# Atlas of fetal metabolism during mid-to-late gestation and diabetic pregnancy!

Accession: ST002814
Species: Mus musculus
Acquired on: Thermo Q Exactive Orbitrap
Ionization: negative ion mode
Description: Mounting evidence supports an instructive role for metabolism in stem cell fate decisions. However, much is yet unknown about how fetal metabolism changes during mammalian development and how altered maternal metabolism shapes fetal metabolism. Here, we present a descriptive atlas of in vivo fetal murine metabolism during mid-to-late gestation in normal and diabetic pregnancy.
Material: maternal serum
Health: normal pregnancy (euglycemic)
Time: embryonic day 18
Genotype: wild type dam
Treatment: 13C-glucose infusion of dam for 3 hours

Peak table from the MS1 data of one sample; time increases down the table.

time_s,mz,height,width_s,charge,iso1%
685,301.0532,3.9e4,18,-,-
685,243.0948,3.9e4,18,-,-
685,265.0770,3.2e4,18,-,-
685,182.9786,2.5e4,39,-,-
685,305.0691,2.3e4,14,-,-
685,408.0136,1.7e4,14,-,-
685,399.0298,1.4e4,14,-,-
689,240.8694,4.7e4,21,-,-
689,162.8917,3.8e4,28,-,-
689,238.8687,3.5e4,21,-,-
689,234.8706,3.4e4,21,-,-
689,160.8909,2.6e4,28,-,-
689,159.8923,2.4e4,25,-,-
689,156.8932,2.1e4,28,-,-
689,236.8686,1.8e4,18,-,-
689,239.8700,1.8e4,21,-,-
689,164.8938,1.6e4,28,-,-
689,158.8914,1.5e4,18,-,-
689,161.8923,1.5e4,25,-,-
693,129.0176,1.3e5,18,-,-
693,248.0221,9.5e4,21,1,15
693,237.8697,3.5e4,21,-,-
693,214.9382,2.0e4,43,-,-
693,242.8714,1.9e4,21,-,-
693,282.9905,1.5e4,18,-,-
696,196.9274,4.7e4,49,-,-
696,286.0118,4.0e4,46,-,-
696,134.9714,3.2e4,39,-,-
696,204.0319,2.8e4,21,-,-
696,236.9200,2.6e4,39,-,-
696,238.9091,2.3e4,53,-,-
696,307.9936,1.8e4,36,-,-
696,258.9021,1.5e4,25,-,-
700,158.9423,1.3e5,53,-,-
700,118.9498,1.1e5,60,-,-
700,224.9143,8.1e4,39,-,-
700,140.9764,7.9e4,53,-,-
700,136.9604,6.6e4,56,-,-
700,172.9686,4.1e4,56,-,-
700,264.9072,3.0e4,28,-,-
700,180.9506,2.9e4,60,-,-
700,260.8911,2.7e4,32,-,-
700,290.0279,2.4e4,49,-,-
700,194.9388,2.4e4,46,-,-
700,272.0175,2.1e4,39,-,-
700,294.9030,1.8e4,42,-,-
700,220.8982,1.8e4,43,-,-
703,122.9659,2.1e5,53,-,-
703,188.9377,1.3e5,42,-,-
703,228.9305,7.0e4,32,-,-
703,250.0354,6.8e4,56,-,-
703,204.9117,6.3e4,35,-,-
703,166.9557,5.3e4,63,-,-
703,206.9483,4.8e4,42,-,-
703,250.9464,4.7e4,46,-,-
703,182.9298,4.7e4,57,-,-
703,174.9162,2.6e4,39,-,-
703,184.8944,2.6e4,25,-,-
703,240.8885,2.5e4,32,-,-
703,254.9178,2.5e4,39,-,-
703,244.9045,2.5e4,35,-,-
703,314.8850,2.4e4,35,-,-
703,312.0097,2.0e4,32,-,-
703,400.8593,1.7e4,22,-,-
703,162.9589,1.5e4,25,-,-
703,134.9237,1.5e4,53,-,-
703,230.9849,1.4e4,316,-,-
703,467.9553,1.4e4,56,-,-
707,184.9662,8.8e4,60,-,-
707,206.0452,8.3e4,63,-,-
707,298.9121,7.7e4,35,1,14
707,231.9907,5.7e4,25,-,-
707,328.9234,4.7e4,39,-,-
707,138.9398,4.4e4,50,-,-
707,320.8940,3.9e4,25,-,-
707,485.1964,3.0e4,18,-,-
707,300.9013,1.9e4,32,-,-
707,297.9158,1.8e4,28,-,-
707,280.9015,1.8e4,32,-,-
707,360.8859,1.6e4,22,-,-
707,167.9425,1.5e4,56,-,-
707,360.8672,1.5e4,32,-,-
711,323.1444,6.0e4,21,-,-
711,394.0760,3.7e4,25,-,-
711,202.0496,1.6e4,21,-,-
711,138.9088,1.5e4,44,-,-
711,350.0863,1.5e4,14,-,-
711,178.9018,1.5e4,32,-,-
714,287.0377,8.7e4,40,-,-
714,153.0652,5.4e4,28,-,-
714,357.0254,2.6e4,14,-,-
717,291.0538,7.7e4,36,-,-
717,88.0388,4.4e4,161,-,-
717,184.9511,2.9e4,83,-,-
717,307.0276,2.1e4,33,-,-
717,135.0546,1.6e4,14,-,-
717,381.0873,1.6e4,27,-,-
717,374.1324,1.4e4,27,-,-
721,194.9043,3.4e5,39,-,-
721,251.0612,1.4e5,33,1,8
